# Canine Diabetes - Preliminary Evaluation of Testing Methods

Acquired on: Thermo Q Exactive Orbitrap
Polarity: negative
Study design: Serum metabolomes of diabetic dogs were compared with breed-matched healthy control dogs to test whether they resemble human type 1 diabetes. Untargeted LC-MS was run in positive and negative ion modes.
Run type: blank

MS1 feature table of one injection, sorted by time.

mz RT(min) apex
122.0722 16.51 2.9e4
83.9300 16.51 2.4e4
195.0672 16.51 2.3e4
197.0828 16.51 2.2e4
148.0708 16.51 2.2e4
249.0888 16.51 2.1e4
94.0406 16.51 4.8e4
203.0937 16.51 3.3e4
143.0457 16.51 2.5e4
96.0326 16.51 2.3e4
155.8655 16.51 2.2e4
275.0110 16.52 6.9e4
84.0198 16.52 4.2e4
152.9160 16.52 2.1e4
133.0155 16.52 2.1e4
174.9263 16.52 3.3e4
144.0316 16.53 3.8e4
130.8777 16.53 2.2e4
110.0249 16.53 2.1e4
176.0827 16.54 2.2e4
112.9986 16.54 6.7e4
142.0158 16.54 3.8e4
145.0400 16.54 3.3e4
179.0938 16.54 3.0e4
149.0548 16.54 2.5e4
152.0829 16.54 2.3e4
153.0306 16.54 2.1e4
133.0599 16.54 5.0e4
213.0785 16.54 2.7e4
185.0580 16.54 2.7e4
222.0784 16.54 2.7e4
212.0577 16.54 2.3e4
185.0467 16.55 3.2e4
250.0843 16.55 2.4e4
224.0941 16.55 2.3e4
116.9623 16.55 1.1e5
264.0999 16.55 2.3e4
251.1049 16.55 2.1e4
162.0423 16.55 2.1e4
922.4901 16.56 4.7e4
